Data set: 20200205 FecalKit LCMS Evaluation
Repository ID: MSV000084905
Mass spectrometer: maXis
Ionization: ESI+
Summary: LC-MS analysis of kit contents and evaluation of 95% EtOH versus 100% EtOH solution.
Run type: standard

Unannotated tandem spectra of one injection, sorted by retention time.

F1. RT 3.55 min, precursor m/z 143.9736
84.929[16%]
89.011[12%]
97.020[10%]
101.985[10%]
102.943[13%]
103.980[76%]
115.940[11%]
117.954[11%]
121.944[10%]
121.993[100%]

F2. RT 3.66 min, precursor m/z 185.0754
84.928[16%]
89.011[14%]
97.941[11%]
103.030[12%]
106.007[14%]
127.069[46%]
143.973[22%]
145.081[100%]
163.090[43%]
174.020[13%]

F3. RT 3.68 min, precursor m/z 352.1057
85.071[7%]
137.111[9%]
201.086[6%]
228.893[6%]
270.915[8%]
308.975[8%]
327.901[6%]
331.078[8%]
345.828[6%]
352.107[100%]

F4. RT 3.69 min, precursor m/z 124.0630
84.929[7%]
100.913[4%]
115.915[6%]
124.061[100%]

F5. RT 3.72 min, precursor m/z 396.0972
130.975[32%]
157.106[16%]
271.919[14%]
299.059[20%]
305.956[14%]
318.889[15%]
319.131[15%]
331.852[14%]
346.019[16%]
396.097[100%]

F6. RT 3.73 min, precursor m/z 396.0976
204.014[9%]
220.017[10%]
267.981[7%]
306.870[6%]
327.004[9%]
340.959[6%]
345.908[9%]
347.050[7%]
393.851[7%]
396.096[100%]

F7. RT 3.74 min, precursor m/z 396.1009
80.914[100%]
130.977[74%]
220.004[71%]
251.989[81%]
267.159[70%]
267.983[70%]
299.947[85%]
335.110[70%]
335.175[72%]
372.862[99%]

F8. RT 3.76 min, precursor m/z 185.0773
74.993[14%]
84.929[18%]
101.920[12%]
121.041[14%]
127.069[43%]
142.945[12%]
143.945[20%]
145.083[40%]
161.982[15%]
163.094[100%]

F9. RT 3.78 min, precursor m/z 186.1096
74.992[11%]
76.974[8%]
99.034[8%]
127.069[30%]
143.971[8%]
145.081[28%]
146.081[10%]
163.093[100%]
164.096[10%]
186.109[21%]

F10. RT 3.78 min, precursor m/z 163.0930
92.003[75%]
113.033[68%]
113.938[72%]
115.935[84%]
117.943[70%]
122.070[68%]
135.920[61%]
137.039[89%]
140.986[88%]
149.040[100%]

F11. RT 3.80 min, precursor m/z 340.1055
152.864[11%]
161.030[11%]
162.900[11%]
261.096[11%]
262.991[12%]
288.971[11%]
296.112[48%]
297.119[18%]
330.909[12%]
340.107[100%]

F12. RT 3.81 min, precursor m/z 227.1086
75.993[17%]
90.948[10%]
144.911[6%]
151.012[6%]
164.074[8%]
185.079[9%]
195.201[7%]
200.081[7%]
209.133[6%]
227.109[100%]

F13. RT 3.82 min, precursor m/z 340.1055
137.040[4%]
208.861[5%]
255.065[5%]
268.123[6%]
296.112[23%]
297.118[6%]
297.898[5%]
302.091[5%]
314.127[9%]
340.107[100%]

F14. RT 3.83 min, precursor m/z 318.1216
99.955[9%]
157.058[9%]
201.104[9%]
224.023[14%]
271.115[12%]
272.080[100%]
273.075[15%]
284.251[9%]
290.090[38%]
302.904[11%]

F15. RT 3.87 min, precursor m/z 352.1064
220.913[7%]
229.907[7%]
240.875[6%]
261.136[9%]
288.919[7%]
294.962[7%]
310.923[6%]
334.090[8%]
335.101[7%]
352.104[100%]

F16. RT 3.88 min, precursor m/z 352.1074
130.975[5%]
219.075[7%]
223.834[4%]
250.919[5%]
258.992[4%]
312.858[4%]
329.882[6%]
331.279[6%]
339.998[5%]
352.106[100%]

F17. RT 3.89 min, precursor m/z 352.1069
123.019[8%]
202.960[6%]
204.984[6%]
291.145[11%]
293.996[8%]
309.991[7%]
326.960[7%]
328.985[8%]
348.991[6%]
352.106[100%]

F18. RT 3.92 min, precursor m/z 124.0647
83.029[11%]
97.901[9%]
113.937[7%]
121.038[11%]
124.063[100%]

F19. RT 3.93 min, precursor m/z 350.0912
112.964[10%]
115.051[10%]
153.974[10%]
253.998[9%]
289.909[10%]
295.158[10%]
297.924[8%]
327.991[9%]
328.992[11%]
350.089[100%]

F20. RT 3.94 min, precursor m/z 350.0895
177.892[9%]
222.975[12%]
240.926[12%]
285.943[12%]
286.941[10%]
290.773[9%]
293.226[9%]
295.970[11%]
346.977[12%]
350.091[100%]

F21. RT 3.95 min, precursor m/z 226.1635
84.928[15%]
100.084[15%]
121.074[13%]
125.963[15%]
127.090[18%]
156.159[15%]
179.083[13%]
193.134[12%]
215.961[14%]
226.162[100%]

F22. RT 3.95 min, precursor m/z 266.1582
105.037[7%]
110.981[8%]
118.897[9%]
193.063[7%]
209.100[7%]
217.917[9%]
223.063[8%]
226.021[11%]
252.026[8%]
266.160[100%]

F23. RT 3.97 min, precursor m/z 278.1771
91.024[6%]
105.042[8%]
117.043[8%]
155.063[4%]
191.067[11%]
203.067[7%]
205.083[5%]
218.090[5%]
233.117[18%]
278.178[100%]

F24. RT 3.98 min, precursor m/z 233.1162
105.045[8%]
117.042[7%]
191.066[16%]
202.064[5%]
203.065[9%]
204.074[9%]
205.081[11%]
217.083[6%]
218.093[17%]
233.117[100%]

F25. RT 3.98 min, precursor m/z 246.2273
122.987[4%]
124.063[12%]
130.975[5%]
131.008[4%]
168.995[3%]
178.959[3%]
208.891[5%]
211.956[3%]
238.858[3%]
246.228[100%]

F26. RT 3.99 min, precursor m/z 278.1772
91.024[7%]
105.042[8%]
117.043[11%]
178.057[5%]
191.066[13%]
203.067[5%]
205.083[6%]
218.092[7%]
233.117[24%]
278.177[100%]

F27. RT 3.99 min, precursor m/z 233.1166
91.024[24%]
117.044[12%]
155.064[10%]
191.066[11%]
202.059[9%]
203.066[14%]
204.075[18%]
205.081[11%]
218.092[11%]
233.116[100%]

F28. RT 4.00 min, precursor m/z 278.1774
91.024[8%]
105.042[8%]
117.043[11%]
178.057[6%]
191.066[15%]
203.067[6%]
205.082[7%]
218.092[8%]
233.117[26%]
278.178[100%]

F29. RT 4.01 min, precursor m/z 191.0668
84.927[2%]
149.989[2%]
151.011[2%]
165.047[15%]
167.956[3%]
168.924[3%]
178.055[2%]
180.032[2%]
189.051[7%]
191.066[100%]

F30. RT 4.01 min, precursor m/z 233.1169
91.024[12%]
105.042[12%]
117.043[6%]
155.065[8%]
191.067[12%]
203.067[10%]
204.074[5%]
205.082[8%]
218.094[10%]
233.116[100%]

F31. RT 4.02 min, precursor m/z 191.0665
84.928[2%]
112.963[2%]
132.969[2%]
134.924[2%]
146.006[2%]
149.921[2%]
163.031[3%]
165.043[4%]
189.051[15%]
191.066[100%]

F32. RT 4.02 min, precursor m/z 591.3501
117.044[3%]
178.058[4%]
191.069[4%]
204.077[3%]
205.083[5%]
233.117[13%]
278.177[100%]
279.182[18%]
280.180[3%]
301.016[3%]

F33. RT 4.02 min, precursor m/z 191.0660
105.935[2%]
115.998[2%]
144.975[2%]
165.047[3%]
166.029[2%]
166.056[3%]
176.027[2%]
187.032[2%]
189.047[6%]
191.066[100%]

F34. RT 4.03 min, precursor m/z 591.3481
191.069[7%]
193.084[5%]
205.078[6%]
218.095[5%]
218.173[3%]
233.118[18%]
234.116[4%]
278.178[100%]
279.180[22%]
430.897[3%]

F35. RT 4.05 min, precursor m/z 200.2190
82.989[10%]
140.939[9%]
157.974[11%]
158.949[9%]
176.943[10%]
178.897[12%]
181.971[9%]
195.965[9%]
196.984[9%]
200.222[100%]

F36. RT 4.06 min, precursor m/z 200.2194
117.119[5%]
140.932[6%]
157.064[7%]
158.945[6%]
169.049[7%]
172.931[6%]
176.965[20%]
182.094[6%]
185.915[6%]
200.222[100%]

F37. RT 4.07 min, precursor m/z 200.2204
76.899[8%]
128.925[19%]
134.956[6%]
141.006[7%]
141.042[11%]
157.975[10%]
158.946[16%]
163.921[10%]
178.032[7%]
200.219[100%]

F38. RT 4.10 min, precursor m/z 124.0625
83.029[17%]
97.038[9%]
99.919[5%]
111.016[7%]
113.935[20%]
114.940[6%]
116.946[4%]
124.060[100%]

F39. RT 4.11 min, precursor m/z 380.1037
197.062[10%]
224.907[11%]
227.023[10%]
287.031[11%]
290.912[10%]
307.150[11%]
311.213[10%]
326.888[9%]
347.033[9%]
380.102[100%]

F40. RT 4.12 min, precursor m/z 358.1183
94.981[13%]
113.034[13%]
151.028[12%]
179.091[14%]
191.910[12%]
194.897[12%]
229.005[14%]
312.076[100%]
330.083[19%]
358.114[17%]

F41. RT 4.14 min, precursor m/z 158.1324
76.897[7%]
102.064[28%]
118.991[9%]
124.945[9%]
124.978[7%]
125.010[9%]
128.929[12%]
133.956[9%]
142.960[20%]
158.132[100%]

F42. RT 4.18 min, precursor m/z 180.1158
134.912[9%]
139.901[8%]
149.006[13%]
156.948[7%]
157.947[8%]
163.086[13%]
163.123[11%]
167.947[12%]
173.109[9%]
180.117[100%]

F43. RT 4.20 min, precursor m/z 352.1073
130.978[17%]
195.084[15%]
216.976[12%]
223.075[17%]
224.055[17%]
257.962[13%]
260.148[17%]
279.967[13%]
313.191[12%]
352.106[100%]

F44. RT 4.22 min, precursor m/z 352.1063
96.862[15%]
151.125[13%]
243.925[17%]
247.062[17%]
264.927[15%]
293.938[15%]
312.908[20%]
326.891[18%]
329.001[28%]
352.109[100%]

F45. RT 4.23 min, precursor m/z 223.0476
133.025[7%]
134.922[9%]
142.018[7%]
152.869[7%]
167.969[7%]
171.079[7%]
190.984[13%]
207.015[73%]
208.996[15%]
223.044[100%]

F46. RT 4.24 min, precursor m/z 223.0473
146.017[8%]
159.947[13%]
180.990[10%]
181.965[9%]
190.982[31%]
199.980[16%]
207.015[100%]
208.011[8%]
208.993[20%]
223.048[77%]

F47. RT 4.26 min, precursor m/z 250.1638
112.962[13%]
115.082[13%]
121.001[14%]
130.975[14%]
155.958[13%]
172.972[12%]
180.013[12%]
207.966[12%]
215.930[15%]
250.163[100%]

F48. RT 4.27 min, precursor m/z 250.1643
124.061[11%]
130.977[10%]
147.033[14%]
167.081[9%]
173.006[10%]
191.068[11%]
210.888[9%]
224.976[9%]
232.854[11%]
250.162[100%]

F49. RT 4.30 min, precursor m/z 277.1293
84.050[26%]
117.043[26%]
155.069[23%]
194.916[23%]
218.088[20%]
229.975[27%]
230.947[24%]
233.115[46%]
243.911[18%]
277.128[100%]

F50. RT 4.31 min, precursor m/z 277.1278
99.961[22%]
117.042[26%]
129.045[23%]
191.068[41%]
203.064[19%]
205.082[27%]
229.981[18%]
233.115[36%]
236.031[20%]
277.129[100%]

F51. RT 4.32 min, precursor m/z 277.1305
129.046[31%]
148.991[48%]
155.063[30%]
178.057[44%]
191.116[34%]
193.955[48%]
203.069[64%]
233.120[100%]
237.135[31%]
253.952[35%]

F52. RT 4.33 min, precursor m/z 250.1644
84.929[6%]
99.958[5%]
134.987[7%]
135.982[5%]
161.043[5%]
202.936[6%]
204.942[5%]
210.929[5%]
214.021[6%]
250.162[100%]

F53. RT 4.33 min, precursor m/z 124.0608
84.929[2%]
90.917[4%]
95.022[3%]
99.920[2%]
102.919[4%]
113.938[4%]
115.936[4%]
124.061[100%]

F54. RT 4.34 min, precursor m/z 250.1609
156.966[8%]
193.073[10%]
203.094[9%]
212.922[9%]
219.097[10%]
223.956[10%]
224.915[10%]
229.077[9%]
231.914[8%]
250.162[100%]

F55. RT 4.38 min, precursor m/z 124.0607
83.030[5%]
84.932[7%]
97.033[7%]
99.917[6%]
109.916[6%]
111.987[6%]
113.934[5%]
115.912[6%]
115.942[5%]
124.062[100%]

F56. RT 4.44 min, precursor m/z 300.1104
124.058[2%]
169.104[2%]
184.094[14%]
186.901[2%]
212.088[14%]
268.083[100%]
269.087[18%]
276.936[2%]
286.100[4%]
300.112[4%]

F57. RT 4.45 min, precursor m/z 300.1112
184.092[12%]
185.098[2%]
212.089[13%]
213.094[3%]
240.088[1%]
268.083[100%]
269.087[20%]
270.088[2%]
286.094[5%]
300.110[4%]

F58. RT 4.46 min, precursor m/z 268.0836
80.917[3%]
81.033[3%]
101.006[3%]
160.901[3%]
184.091[20%]
191.991[3%]
205.102[3%]
212.091[30%]
263.029[4%]
268.083[100%]

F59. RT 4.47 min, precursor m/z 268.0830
109.034[3%]
123.057[3%]
130.974[4%]
169.062[4%]
183.082[3%]
184.091[29%]
186.923[3%]
212.090[11%]
244.874[3%]
268.083[100%]

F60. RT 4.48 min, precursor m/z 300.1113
183.087[2%]
184.093[17%]
198.834[2%]
212.091[18%]
213.094[2%]
268.084[100%]
269.087[17%]
270.092[2%]
283.857[2%]
300.115[2%]

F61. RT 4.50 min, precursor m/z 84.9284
84.010[12%]
84.047[12%]
84.928[100%]

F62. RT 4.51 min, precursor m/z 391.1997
171.011[68%]
232.872[100%]
249.817[65%]
288.918[75%]
325.049[71%]
325.923[85%]
332.959[72%]
349.001[83%]
388.313[72%]
389.180[91%]

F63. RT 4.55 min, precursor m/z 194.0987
99.961[13%]
108.025[9%]
134.859[8%]
135.019[24%]
137.026[7%]
149.035[7%]
150.975[7%]
162.041[7%]
185.921[12%]
194.096[100%]

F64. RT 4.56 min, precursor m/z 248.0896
112.969[16%]
119.067[11%]
124.062[100%]
125.062[12%]
138.981[13%]
142.971[14%]
166.956[14%]
184.932[12%]
188.953[15%]
221.018[12%]

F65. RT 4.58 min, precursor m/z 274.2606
127.041[8%]
151.056[10%]
193.965[10%]
209.963[9%]
214.900[16%]
233.045[8%]
243.034[9%]
244.910[7%]
253.942[8%]
274.262[100%]

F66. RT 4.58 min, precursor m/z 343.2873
132.063[9%]
139.982[9%]
169.082[9%]
183.154[16%]
221.897[8%]
239.903[9%]
240.218[100%]
241.231[9%]
259.105[8%]
317.981[9%]

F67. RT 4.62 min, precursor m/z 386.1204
78.951[7%]
126.919[11%]
187.011[8%]
215.071[8%]
229.094[38%]
230.098[33%]
231.110[14%]
320.137[9%]
373.976[8%]
386.121[100%]

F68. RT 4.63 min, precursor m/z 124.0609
81.038[3%]
82.908[4%]
83.032[3%]
84.924[3%]
98.903[2%]
106.003[4%]
109.915[4%]
113.936[12%]
114.947[3%]
124.062[100%]

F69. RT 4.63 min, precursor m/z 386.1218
183.046[10%]
211.998[7%]
229.094[17%]
230.102[9%]
231.111[20%]
312.901[8%]
361.009[7%]
363.174[11%]
367.857[8%]
386.121[100%]

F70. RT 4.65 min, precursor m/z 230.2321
112.058[11%]
149.915[9%]
156.045[11%]
156.869[11%]
157.993[9%]
172.040[11%]
188.016[10%]
190.927[10%]
207.027[12%]
230.234[100%]

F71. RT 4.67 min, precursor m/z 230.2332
130.975[6%]
138.982[6%]
149.915[6%]
175.130[6%]
184.068[9%]
189.993[11%]
190.078[7%]
195.113[6%]
212.916[7%]
230.230[100%]

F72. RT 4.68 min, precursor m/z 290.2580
86.071[11%]
122.054[5%]
164.009[6%]
164.081[5%]
187.061[5%]
220.906[6%]
233.060[6%]
242.228[12%]
259.104[6%]
290.258[100%]

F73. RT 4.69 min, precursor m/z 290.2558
88.046[10%]
138.981[10%]
161.890[7%]
206.868[10%]
208.095[9%]
230.920[7%]
242.233[9%]
247.934[7%]
272.158[8%]
290.259[100%]

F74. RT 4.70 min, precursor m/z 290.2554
84.928[8%]
99.961[7%]
205.023[11%]
213.944[8%]
240.934[8%]
242.236[23%]
244.236[7%]
263.118[7%]
266.903[9%]
290.257[100%]

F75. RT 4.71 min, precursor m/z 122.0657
94.035[9%]
97.984[12%]
99.917[17%]
100.914[12%]
103.012[8%]
109.913[5%]
111.999[13%]
113.937[100%]
116.934[19%]
118.959[7%]

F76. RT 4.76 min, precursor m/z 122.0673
80.890[6%]
80.909[6%]
94.035[7%]
99.920[7%]
108.920[8%]
109.917[13%]
111.940[8%]
113.937[16%]
122.071[100%]

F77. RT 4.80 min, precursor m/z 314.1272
146.006[2%]
183.081[3%]
184.092[14%]
185.096[3%]
212.090[6%]
213.093[3%]
268.084[100%]
269.084[17%]
286.090[2%]
314.128[6%]

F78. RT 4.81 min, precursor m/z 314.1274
184.092[14%]
185.096[2%]
212.089[12%]
213.092[2%]
268.083[100%]
269.087[22%]
286.094[3%]
314.130[4%]

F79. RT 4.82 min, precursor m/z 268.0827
145.074[1%]
180.929[1%]
183.084[1%]
184.093[25%]
185.096[5%]
212.090[13%]
213.093[5%]
236.076[1%]
240.081[1%]
268.083[100%]

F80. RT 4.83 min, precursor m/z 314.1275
184.092[16%]
185.096[2%]
212.089[13%]
213.093[1%]
268.083[100%]
269.087[18%]
270.089[1%]
286.095[2%]
314.128[4%]

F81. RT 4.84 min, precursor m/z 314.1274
184.092[14%]
185.095[2%]
212.089[12%]
213.093[2%]
268.083[100%]
269.086[17%]
270.090[2%]
286.094[3%]
314.128[3%]

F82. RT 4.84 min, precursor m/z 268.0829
156.058[1%]
167.052[1%]
168.060[1%]
184.092[29%]
185.096[5%]
196.092[1%]
212.090[17%]
213.092[2%]
240.087[1%]
268.083[100%]

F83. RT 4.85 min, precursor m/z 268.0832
156.060[1%]
168.058[1%]
182.076[1%]
184.092[22%]
185.095[4%]
196.095[1%]
212.089[13%]
213.094[2%]
240.079[1%]
268.083[100%]

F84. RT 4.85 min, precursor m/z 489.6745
212.089[7%]
268.082[38%]
280.051[22%]
298.063[10%]
316.075[6%]
319.086[8%]
328.090[14%]
333.102[26%]
342.107[31%]
489.674[100%]

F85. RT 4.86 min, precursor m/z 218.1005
162.070[7%]
184.092[2%]
188.088[2%]
190.067[6%]
190.102[2%]
204.046[9%]
206.048[2%]
212.090[3%]
215.052[12%]
218.101[100%]

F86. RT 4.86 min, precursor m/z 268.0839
168.066[1%]
170.065[1%]
182.075[1%]
184.093[24%]
185.097[2%]
206.826[1%]
212.090[10%]
213.091[1%]
240.090[1%]
268.083[100%]

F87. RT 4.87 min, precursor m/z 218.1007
162.069[8%]
172.089[2%]
184.093[2%]
188.087[3%]
190.068[5%]
190.102[2%]
204.045[4%]
212.091[2%]
215.053[6%]
218.101[100%]

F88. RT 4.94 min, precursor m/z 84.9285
77.967[10%]
84.928[100%]

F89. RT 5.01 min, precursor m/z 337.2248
97.071[82%]
164.130[64%]
180.908[65%]
214.938[71%]
230.038[80%]
232.019[71%]
249.092[69%]
266.857[100%]
310.904[67%]
333.080[67%]

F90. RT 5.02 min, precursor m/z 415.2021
119.058[100%]
129.077[11%]
135.055[27%]
156.998[13%]
166.966[13%]
181.138[14%]
311.927[12%]
348.007[11%]
383.752[12%]
404.054[10%]

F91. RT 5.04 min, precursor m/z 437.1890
125.022[10%]
204.069[11%]
297.907[11%]
303.854[11%]
317.840[11%]
363.325[10%]
374.995[10%]
395.045[11%]
435.223[12%]
437.187[100%]

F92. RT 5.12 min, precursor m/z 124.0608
81.907[2%]
82.037[4%]
82.905[2%]
84.915[1%]
84.930[11%]
99.920[3%]
105.978[2%]
113.938[5%]
116.948[3%]
124.062[100%]

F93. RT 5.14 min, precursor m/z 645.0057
216.902[64%]
234.900[60%]
326.822[63%]
473.154[64%]
490.944[87%]
530.721[69%]
564.909[61%]
598.776[63%]
603.885[60%]
645.013[100%]

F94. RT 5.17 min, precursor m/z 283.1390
177.878[13%]
211.011[15%]
214.930[10%]
230.920[13%]
241.941[15%]
242.913[15%]
247.183[11%]
254.132[11%]
278.823[14%]
283.141[100%]

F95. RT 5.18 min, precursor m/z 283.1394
180.094[12%]
200.788[17%]
202.918[9%]
225.077[9%]
227.190[12%]
238.801[9%]
253.124[9%]
260.064[11%]
270.117[9%]
283.137[100%]

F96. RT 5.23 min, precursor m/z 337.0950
123.054[6%]
164.966[3%]
199.922[3%]
201.883[3%]
204.865[3%]
312.905[4%]
316.891[4%]
335.160[7%]
335.212[5%]
337.097[100%]

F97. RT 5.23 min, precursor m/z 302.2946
99.016[12%]
116.042[10%]
123.056[15%]
136.985[11%]
222.905[10%]
225.853[15%]
226.902[12%]
232.995[12%]
239.875[11%]
302.291[100%]

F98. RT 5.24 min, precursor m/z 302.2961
97.001[7%]
111.018[5%]
157.063[5%]
194.067[6%]
210.861[6%]
211.079[6%]
254.919[12%]
265.149[6%]
292.966[6%]
302.295[100%]

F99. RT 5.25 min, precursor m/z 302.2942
84.931[7%]
115.002[7%]
164.131[7%]
185.997[6%]
208.950[7%]
209.944[6%]
235.866[6%]
283.970[6%]
284.278[9%]
302.292[100%]

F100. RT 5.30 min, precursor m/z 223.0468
152.929[22%]
162.021[23%]
190.990[19%]
191.910[22%]
191.989[19%]
192.984[19%]
204.118[19%]
207.015[57%]
208.014[46%]
223.047[100%]

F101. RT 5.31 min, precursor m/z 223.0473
134.918[27%]
141.935[29%]
147.033[21%]
180.968[21%]
190.980[36%]
199.979[26%]
200.041[20%]
207.015[81%]
208.992[36%]
223.051[100%]

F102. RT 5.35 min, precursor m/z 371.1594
156.992[8%]
164.012[13%]
165.008[12%]
189.981[8%]
249.916[10%]
253.068[9%]
286.900[9%]
308.168[9%]
348.992[17%]
371.155[100%]

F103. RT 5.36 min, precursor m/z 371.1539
147.041[16%]
159.994[11%]
199.037[11%]
229.913[12%]
271.922[14%]
287.934[11%]
295.291[12%]
301.087[11%]
337.064[12%]
371.153[100%]

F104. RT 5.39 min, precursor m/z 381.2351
196.906[13%]
243.924[16%]
246.060[17%]
263.084[13%]
263.783[16%]
267.113[13%]
330.062[13%]
338.973[14%]
353.922[16%]
381.234[100%]

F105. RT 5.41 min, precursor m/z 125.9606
84.929[100%]
115.937[5%]
116.946[13%]

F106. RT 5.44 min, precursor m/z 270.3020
147.096[1%]
175.127[1%]
182.931[2%]
186.202[11%]
187.202[1%]
211.081[3%]
228.855[1%]
245.842[1%]
261.017[1%]
270.303[100%]

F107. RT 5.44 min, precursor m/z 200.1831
124.056[8%]
132.943[9%]
140.936[7%]
153.068[8%]
164.990[8%]
174.951[8%]
177.048[7%]
181.063[9%]
196.883[7%]
200.182[100%]

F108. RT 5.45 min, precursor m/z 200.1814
86.036[13%]
117.910[9%]
134.982[8%]
138.983[8%]
141.101[7%]
158.934[9%]
167.024[11%]
176.959[7%]
176.984[10%]
200.181[100%]

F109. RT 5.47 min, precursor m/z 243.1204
101.033[9%]
149.033[10%]
202.881[10%]
206.954[12%]
216.849[9%]
220.963[14%]
224.046[10%]
226.160[10%]
240.921[11%]
243.121[100%]

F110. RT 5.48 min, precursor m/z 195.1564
84.927[28%]
114.949[23%]
135.020[34%]
139.089[34%]
147.037[16%]
152.922[17%]
156.983[15%]
181.049[16%]
191.012[25%]
195.157[100%]

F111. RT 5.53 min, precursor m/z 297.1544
95.057[18%]
111.052[14%]
124.964[14%]
135.094[15%]
176.886[13%]
192.890[14%]
203.096[14%]
230.854[15%]
275.979[14%]
297.152[100%]

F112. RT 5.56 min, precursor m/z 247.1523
120.971[17%]
124.061[100%]
125.071[13%]
176.969[9%]
193.101[12%]
203.122[11%]
203.921[10%]
212.924[10%]
221.133[21%]
236.017[9%]

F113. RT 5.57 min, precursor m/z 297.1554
90.947[18%]
101.036[9%]
126.042[11%]
153.104[10%]
204.962[10%]
214.910[10%]
219.029[10%]
234.972[10%]
274.942[14%]
297.159[100%]

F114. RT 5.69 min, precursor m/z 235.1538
127.052[9%]
151.928[15%]
156.997[17%]
157.018[14%]
179.088[11%]
200.080[12%]
210.882[9%]
221.063[9%]
223.048[9%]
235.155[100%]

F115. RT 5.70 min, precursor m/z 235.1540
81.996[6%]
107.906[8%]
159.933[7%]
179.082[13%]
193.926[6%]
211.951[8%]
213.098[9%]
221.113[6%]
230.954[8%]
235.154[100%]

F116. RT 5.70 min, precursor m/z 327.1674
76.971[7%]
84.929[7%]
98.956[7%]
137.077[10%]
150.869[7%]
153.116[7%]
163.089[7%]
260.923[7%]
294.678[7%]
327.166[100%]

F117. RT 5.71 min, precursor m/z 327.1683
76.973[22%]
240.105[10%]
242.905[13%]
249.245[11%]
269.995[11%]
279.112[12%]
282.184[13%]
286.933[10%]
323.140[10%]
327.167[100%]

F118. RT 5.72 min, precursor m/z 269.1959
80.915[12%]
171.082[18%]
179.074[13%]
189.104[12%]
209.058[22%]
209.203[14%]
219.876[13%]
229.986[15%]
244.869[14%]
269.194[100%]
